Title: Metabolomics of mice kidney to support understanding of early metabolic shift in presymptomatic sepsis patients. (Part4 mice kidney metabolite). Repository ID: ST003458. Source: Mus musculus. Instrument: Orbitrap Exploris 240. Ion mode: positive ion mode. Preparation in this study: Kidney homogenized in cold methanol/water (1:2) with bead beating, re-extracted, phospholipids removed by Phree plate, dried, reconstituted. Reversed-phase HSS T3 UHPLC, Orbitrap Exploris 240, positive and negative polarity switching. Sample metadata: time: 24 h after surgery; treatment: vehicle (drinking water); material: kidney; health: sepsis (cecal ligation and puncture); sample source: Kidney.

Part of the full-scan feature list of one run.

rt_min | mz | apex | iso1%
6.20 | 712.400 | 5.5e5 | -
6.20 | 462.280 | 5.4e5 | -
6.22 | 599.391 | 2.4e6 | 34
6.22 | 243.134 | 2.2e6 | -
6.22 | 569.313 | 2.2e6 | 56
6.22 | 402.235 | 2.0e6 | -
6.22 | 265.122 | 1.8e6 | -
6.22 | 261.145 | 1.5e6 | -
6.22 | 424.217 | 1.1e6 | -
6.22 | 580.334 | 1.1e6 | 75
6.22 | 300.701 | 1.1e6 | 60
6.22 | 472.240 | 8.4e5 | -
6.22 | 371.716 | 7.5e5 | -
6.22 | 445.511 | 7.5e5 | -
6.22 | 462.890 | 7.2e5 | 82
6.22 | 445.262 | 6.2e5 | -
6.22 | 394.197 | 6.0e5 | -
6.22 | 514.939 | 5.8e5 | 78
6.22 | 391.237 | 5.3e5 | -
6.22 | 407.266 | 5.3e5 | -
6.22 | 889.514 | 4.3e5 | 111
6.22 | 621.767 | 3.3e5 | -
6.23 | 635.368 | 2.5e6 | 65
6.23 | 472.325 | 2.3e6 | 24
6.23 | 292.692 | 2.1e6 | -
6.23 | 485.269 | 1.8e6 | 54
6.23 | 233.150 | 1.6e6 | -
6.23 | 531.772 | 1.6e6 | -
6.23 | 456.269 | 1.3e6 | 55
6.23 | 339.164 | 1.2e6 | -
6.23 | 317.182 | 1.1e6 | -
6.23 | 308.197 | 1.1e6 | -
6.23 | 549.987 | 1.0e6 | 74
6.23 | 843.475 | 8.7e5 | 83
6.23 | 463.764 | 8.6e5 | 56
6.23 | 328.708 | 7.9e5 | -
6.23 | 656.409 | 7.6e5 | -
6.23 | 335.218 | 5.9e5 | -
6.23 | 390.188 | 5.9e5 | -
6.23 | 588.074 | 5.5e5 | -
6.23 | 461.201 | 5.2e5 | -
6.23 | 439.220 | 4.9e5 | -
6.23 | 345.213 | 4.7e5 | -
6.23 | 632.608 | 4.3e5 | -
6.23 | 459.265 | 4.1e5 | -
6.23 | 135.102 | 3.6e5 | -
6.23 | 466.266 | 3.3e5 | -
6.24 | 324.156 | 1.5e6 | -
6.24 | 673.425 | 1.4e6 | -
6.24 | 147.076 | 1.4e6 | -
6.24 | 312.153 | 1.3e6 | -
6.24 | 304.187 | 1.3e6 | -
6.24 | 290.171 | 1.3e6 | -
6.24 | 415.260 | 1.1e6 | -
6.24 | 486.051 | 1.1e6 | -
6.24 | 731.442 | 9.8e5 | -
6.24 | 288.155 | 8.7e5 | -
6.24 | 310.137 | 8.0e5 | -
6.24 | 326.169 | 7.3e5 | -
6.24 | 360.202 | 6.7e5 | -
6.24 | 346.137 | 6.6e5 | -
6.24 | 729.405 | 5.4e5 | -
6.24 | 610.830 | 4.7e5 | -
6.24 | 743.431 | 4.6e5 | -
6.24 | 626.378 | 4.4e5 | -
6.24 | 353.180 | 4.2e5 | -
6.24 | 377.763 | 4.0e5 | -
6.24 | 585.815 | 3.9e5 | -
6.24 | 338.171 | 3.8e5 | -
6.24 | 375.224 | 3.6e5 | -
6.24 | 612.328 | 3.6e5 | -
6.25 | 576.829 | 1.2e6 | -
6.25 | 688.070 | 9.5e5 | 123
6.25 | 285.124 | 7.8e5 | -
6.25 | 529.651 | 7.6e5 | 85
6.25 | 365.181 | 4.2e5 | -
6.25 | 594.316 | 4.1e5 | -
6.26 | 314.208 | 2.3e6 | -
6.26 | 530.294 | 1.2e6 | -
6.26 | 692.742 | 1.2e6 | 130
6.26 | 536.313 | 1.2e6 | -
6.26 | 484.759 | 1.1e6 | -
6.26 | 239.137 | 9.7e5 | -
6.26 | 652.069 | 9.1e5 | 109
6.26 | 515.794 | 9.1e5 | 57
6.26 | 607.273 | 8.0e5 | -
6.26 | 343.198 | 7.5e5 | -
6.26 | 317.111 | 7.4e5 | -
6.26 | 371.229 | 7.0e5 | -
6.26 | 332.218 | 6.6e5 | -
6.26 | 681.352 | 6.3e5 | 80
6.26 | 754.425 | 5.5e5 | -
6.26 | 592.350 | 5.1e5 | -
6.26 | 715.867 | 5.0e5 | -
6.26 | 334.197 | 4.2e5 | -
6.26 | 603.944 | 3.5e5 | -
6.26 | 348.213 | 3.3e5 | -
6.27 | 540.315 | 1.6e6 | -
6.27 | 579.325 | 1.3e6 | -
6.27 | 460.313 | 7.8e5 | -
